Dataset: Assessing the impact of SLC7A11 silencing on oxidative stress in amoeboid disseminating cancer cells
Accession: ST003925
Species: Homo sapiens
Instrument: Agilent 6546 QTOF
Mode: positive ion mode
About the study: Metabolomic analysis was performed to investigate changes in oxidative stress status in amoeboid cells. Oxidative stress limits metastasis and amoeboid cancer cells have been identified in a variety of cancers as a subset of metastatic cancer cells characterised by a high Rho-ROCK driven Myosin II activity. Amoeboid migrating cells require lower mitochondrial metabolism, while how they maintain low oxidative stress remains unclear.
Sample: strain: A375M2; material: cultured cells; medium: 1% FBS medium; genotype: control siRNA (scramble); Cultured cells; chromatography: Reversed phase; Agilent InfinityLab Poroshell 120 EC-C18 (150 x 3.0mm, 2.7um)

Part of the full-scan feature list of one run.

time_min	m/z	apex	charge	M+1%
18.43	629.253	6.0e3	-	-
18.43	402.370	6.0e3	-	-
18.43	1084.787	5.3e3	-	-
18.45	345.236	1.2e4	-	-
18.45	664.363	6.4e3	-	-
18.45	443.418	6.3e3	-	-
18.47	309.278	2.1e4	-	-
18.47	389.171	1.2e4	1	35
18.47	400.356	8.5e3	-	-
18.47	299.160	8.3e3	-	-
18.47	556.399	6.1e3	-	-
18.48	373.364	2.2e4	1	22
18.48	315.155	1.2e4	-	-
18.48	305.208	7.6e3	-	-
18.48	425.249	5.1e3	-	-
18.48	377.229	4.9e3	-	-
18.50	383.160	1.3e4	-	-
18.50	337.073	1.1e4	-	-
18.50	426.355	1.0e4	1	33
18.50	552.274	9.8e3	-	-
18.50	433.337	8.1e3	-	-
18.50	223.063	7.7e3	-	-
18.50	207.031	7.5e3	-	-
18.50	281.049	6.3e3	-	-
18.50	418.241	5.1e3	-	-
18.52	321.239	2.4e4	-	-
18.52	369.189	8.1e3	-	-
18.52	408.325	6.8e3	-	-
18.52	539.244	6.3e3	-	-
18.53	653.359	1.4e4	-	-
18.53	397.139	1.2e4	-	-
18.53	317.171	1.2e4	-	-
18.53	339.249	1.1e4	-	-
18.53	439.148	1.1e4	-	-
18.53	519.079	8.9e3	-	-
18.53	209.152	6.9e3	-	-
18.53	359.199	6.1e3	-	-
18.53	295.188	6.1e3	-	-
18.53	566.320	4.9e3	-	-
18.55	324.361	1.3e4	1	29
18.55	381.180	1.2e4	-	-
18.55	359.123	5.9e3	-	-
18.55	507.135	5.7e3	-	-
18.57	397.160	6.3e3	-	-
18.58	326.658	2.2e4	-	-
18.58	326.679	1.9e4	3	35
18.58	326.636	1.7e4	-	-
18.58	326.700	1.1e4	-	-
18.58	327.198	9.4e3	-	-
18.58	327.216	7.0e3	-	-
18.62	340.186	1.5e4	-	-
18.62	693.276	1.1e4	-	-
18.62	604.378	9.2e3	1	52
18.62	223.111	8.5e3	-	-
18.62	327.248	5.3e3	-	-
18.63	226.950	1.1e4	-	-
18.63	341.192	6.6e3	-	-
18.63	322.179	4.9e3	-	-
18.65	1053.389	1.7e4	1	65
18.65	384.345	1.6e4	-	-
18.65	347.181	6.1e3	-	-
18.65	413.282	6.1e3	-	-
18.65	402.372	5.5e3	-	-
18.67	309.277	2.4e4	-	-
18.67	429.165	2.1e4	1	33
18.67	451.228	1.5e4	1	33
18.67	310.280	8.5e3	-	-
18.67	465.207	6.3e3	-	-
18.67	353.148	6.2e3	-	-
18.67	495.218	6.2e3	-	-
18.67	415.207	5.5e3	-	-
18.68	572.449	1.2e4	-	-
18.68	346.345	9.7e3	-	-
18.68	372.164	9.4e3	-	-
18.68	400.374	8.2e3	-	-
18.68	293.171	7.6e3	-	-
18.68	289.176	7.3e3	-	-
18.68	351.176	6.9e3	-	-
18.68	273.166	5.9e3	-	-
18.68	455.203	5.9e3	-	-
18.68	369.223	5.2e3	-	-
18.70	305.244	9.1e3	-	-
18.70	425.212	8.0e3	-	-
18.70	437.211	6.9e3	-	-
18.70	1085.784	5.8e3	-	-
18.70	301.140	5.8e3	-	-
18.70	367.207	5.6e3	-	-
18.70	457.290	5.3e3	-	-
18.72	359.239	1.6e4	-	-
18.72	369.144	1.3e4	-	-
18.72	340.392	1.1e4	-	-
18.72	737.497	5.3e3	-	-
18.72	565.229	4.9e3	-	-
18.73	236.028	2.1e4	-	-
18.73	351.212	1.1e4	-	-
18.73	238.025	9.5e3	-	-
18.73	355.150	8.2e3	-	-
18.73	297.277	8.2e3	-	-
18.73	619.270	7.9e3	-	-
18.73	573.169	6.5e3	-	-
